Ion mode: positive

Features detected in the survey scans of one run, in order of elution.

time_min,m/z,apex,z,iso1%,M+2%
0.07,139.969,1.4e1,-,-,-
0.08,186.957,2.4e1,-,-,-
0.08,111.978,5.1e0,-,-,-
0.08,102.092,4.1e0,-,-,-
0.08,140.956,4.1e0,-,-,-
0.08,182.993,1.2e1,-,-,-
0.09,146.934,4.1e0,-,-,-
0.13,111.978,5.1e0,-,-,-
0.14,186.959,2.6e1,-,-,-
0.14,117.939,1.9e1,-,-,-
0.14,102.090,5.1e0,-,-,-
0.15,158.009,1.3e1,-,-,-
0.16,143.958,1.5e1,-,-,-
0.16,114.968,1.2e1,-,-,-
0.17,140.964,3.0e0,-,-,-
0.18,154.969,6.1e0,-,-,-
0.19,130.969,3.6e1,-,-,-
0.19,142.960,1.6e1,-,-,-
0.23,115.972,5.1e0,-,-,-
0.23,391.280,5.1e0,-,-,-
0.24,143.964,1.4e1,-,-,-
0.25,139.962,9.1e0,-,-,-
0.25,129.963,3.0e0,-,-,-
0.26,124.964,3.0e0,-,-,-
0.30,107.952,1.0e1,-,-,-
0.30,114.975,9.1e0,-,-,-
0.30,143.962,2.1e1,-,-,-
0.31,112.961,8.7e0,-,-,-
0.31,179.069,3.0e0,-,-,-
0.32,184.981,4.2e0,-,-,-
0.33,107.958,4.1e0,-,-,-
0.35,182.965,7.1e0,-,-,-
0.35,149.960,5.1e0,-,-,-
0.36,100.934,3.0e0,-,-,-
0.43,117.936,1.6e1,-,-,-
0.43,114.978,1.1e1,-,-,-
0.45,161.969,3.0e0,-,-,-
0.45,140.957,3.0e0,-,-,-
0.46,102.090,3.0e0,-,-,-
0.47,101.963,3.0e0,-,-,-
0.49,171.151,4.1e0,-,-,-
0.51,100.936,3.0e0,-,-,-
0.52,186.960,2.3e1,-,-,-
0.53,117.939,1.5e1,-,-,-
0.54,246.872,4.1e0,-,-,-
0.55,111.974,5.1e0,-,-,-
0.56,112.957,9.1e0,-,-,-
0.57,156.982,4.1e0,-,-,-
0.58,272.892,3.0e0,-,-,-
0.58,106.995,3.0e0,-,-,-
0.59,128.027,6.1e0,-,-,-
0.60,182.990,5.4e0,-,-,-
0.61,143.963,2.0e1,-,-,-
0.61,145.928,1.3e1,-,-,-
0.61,102.092,7.1e0,-,-,-
0.63,186.961,2.3e1,-,-,-
0.63,124.965,3.0e0,-,-,-
0.63,100.934,3.0e0,-,-,-
0.63,139.968,1.6e1,-,-,-
0.64,118.944,6.1e0,-,-,-
0.65,100.967,3.0e0,-,-,-
0.66,155.005,5.1e0,-,-,-
0.69,116.986,1.3e1,-,-,-
0.69,117.947,1.1e1,-,-,-
0.70,110.268,1.5e1,-,-,-
0.70,265.017,5.1e0,-,-,-
0.71,498.919,2.9e1,-,-,-
0.71,611.889,2.5e1,-,-,-
0.71,497.916,2.3e1,-,-,-
0.71,156.018,1.8e1,-,-,-
0.71,725.870,1.6e1,-,-,-
0.72,112.971,3.7e1,-,-,-
0.72,227.985,1.7e1,-,-,-
0.72,242.007,1.4e1,-,-,-
0.72,257.945,1.2e1,-,-,-
0.72,567.862,9.1e0,-,-,-
0.72,127.030,7.1e0,-,-,-
0.73,105.005,1.8e1,-,-,-
0.73,310.895,5.3e0,-,-,-
0.77,1099.499,3.2e1,-,-,-
0.78,1302.426,3.1e1,-,-,-
0.79,1157.489,3.5e1,-,-,-
0.79,936.551,2.9e1,-,-,-
0.80,720.622,3.6e1,-,-,-
0.83,176.895,3.0e1,-,-,-
0.85,223.975,2.3e1,-,-,-
0.86,118.088,2.1e1,-,-,-
0.87,446.742,1.3e1,-,-,-
0.87,170.057,8.1e0,-,-,-
0.88,215.025,2.3e1,-,-,-
0.91,184.077,1.4e1,-,-,-
0.92,265.024,2.9e1,-,-,-
0.92,129.058,2.0e1,-,-,-
0.93,1409.426,2.8e1,-,-,-
0.94,115.039,3.3e1,-,-,-
0.94,157.017,2.1e1,-,-,-
0.94,1298.919,1.4e1,-,-,-
0.94,120.068,1.2e1,-,-,-
0.95,133.064,3.6e1,-,-,-
0.95,1032.299,2.8e1,-,-,-
0.95,1225.380,2.7e1,-,-,-
0.95,204.092,2.7e1,-,-,-
0.95,223.073,2.4e1,-,-,-
0.95,1751.032,2.3e1,-,-,-
0.96,441.103,3.6e1,-,-,-
0.96,337.086,3.1e1,-,-,-
0.96,542.136,2.9e1,-,-,-
0.96,541.636,2.3e1,-,-,-
0.96,175.116,2.2e1,-,-,-
0.96,219.100,2.2e1,-,-,-
0.96,559.090,1.5e1,-,-,-
0.96,134.050,3.3e1,-,-,-
0.96,577.099,2.5e1,-,-,-
0.97,839.143,2.5e1,-,-,-
0.97,367.106,1.6e1,-,-,-
0.98,553.060,2.7e1,-,-,-
0.98,354.611,6.1e0,-,-,-
1.00,518.015,1.6e1,-,-,-
1.01,874.101,1.8e1,-,-,-
1.01,491.195,1.6e1,-,-,-
1.01,369.020,1.1e1,-,-,-
1.01,738.162,3.1e1,-,-,-
1.01,514.129,7.1e0,-,-,-
1.02,367.115,9.1e0,-,-,-
1.02,128.960,8.5e0,-,-,-
1.05,127.041,2.5e1,-,-,-
1.07,291.026,1.3e1,-,-,-
1.07,129.020,6.1e0,-,-,-
1.09,115.041,1.1e1,-,-,-
1.09,306.143,8.1e0,-,-,-
1.09,163.059,6.1e0,-,-,-
1.09,366.014,4.1e0,-,-,-
1.10,177.958,8.1e0,-,-,-
1.11,322.975,3.1e1,-,-,-
1.11,247.051,2.6e1,-,-,-
1.11,116.067,8.9e0,-,-,-
1.11,476.162,8.1e0,-,-,-
1.12,157.019,2.1e1,-,-,-
1.12,334.983,1.6e1,-,-,-
1.13,130.967,9.1e0,-,-,-
1.13,102.053,9.1e0,-,-,-
1.13,259.962,6.6e0,-,-,-
1.14,215.981,7.1e0,-,-,-
1.15,348.083,5.1e0,-,-,-
1.15,145.969,3.0e0,-,-,-
1.16,147.081,3.4e1,-,-,-
1.16,114.978,9.1e0,-,-,-
1.17,143.964,9.1e0,-,-,-
1.18,247.040,2.1e1,-,-,-
1.18,107.960,3.0e0,-,-,-
1.18,131.031,3.0e0,-,-,-
1.18,110.010,3.0e0,-,-,-
1.19,128.955,2.1e1,-,-,-
1.19,128.061,3.0e0,-,-,-
1.21,158.964,2.9e1,-,-,-
1.21,131.056,4.1e0,-,-,-
1.22,115.042,1.3e1,-,-,-
1.22,118.938,6.1e0,-,-,-
1.23,260.976,7.1e0,-,-,-
1.24,102.054,5.8e0,-,-,-
1.26,133.060,9.1e0,-,-,-
1.26,110.013,6.1e0,-,-,-
1.27,396.042,2.5e1,-,-,-
1.28,158.960,2.1e1,-,-,-
1.28,145.968,1.5e1,-,-,-
1.29,543.073,1.4e1,-,-,-
1.29,219.089,2.4e1,-,-,-
1.29,319.980,4.1e0,-,-,-
1.32,643.183,8.1e0,-,-,-
1.32,102.096,6.1e0,-,-,-
1.33,186.018,2.6e1,-,-,-
1.33,157.019,1.8e1,-,-,-
1.33,364.073,1.3e1,-,-,-
1.35,130.970,2.8e1,-,-,-
1.35,148.066,2.5e1,-,-,-
1.35,322.590,5.1e0,-,-,-
1.36,462.992,1.6e1,1,44,-
1.36,125.029,1.4e1,-,-,-
1.36,134.056,6.1e0,-,-,-
1.37,143.038,2.0e1,-,-,-
1.37,148.062,1.7e1,-,-,-
1.37,431.944,3.0e0,-,-,-
1.38,114.975,9.0e0,-,-,-
1.38,468.982,5.1e0,-,-,-
1.39,117.939,7.1e0,-,-,-
1.40,115.041,9.1e0,-,-,-
1.40,257.952,8.2e0,-,-,-
1.40,303.975,1.3e1,-,-,-
1.40,187.027,8.1e0,-,-,-
1.40,123.057,8.1e0,-,-,-
1.41,286.963,9.7e0,-,-,-
1.42,104.057,3.5e1,-,-,-
1.42,287.957,5.1e0,-,-,-
1.42,476.994,3.0e0,-,-,-
1.43,104.108,2.2e1,-,-,-
1.43,157.024,2.1e1,-,-,-
1.43,139.970,7.1e0,-,-,-
1.43,166.050,5.1e0,-,-,-
1.43,356.947,5.1e0,-,-,-
1.44,158.969,2.8e1,-,-,-
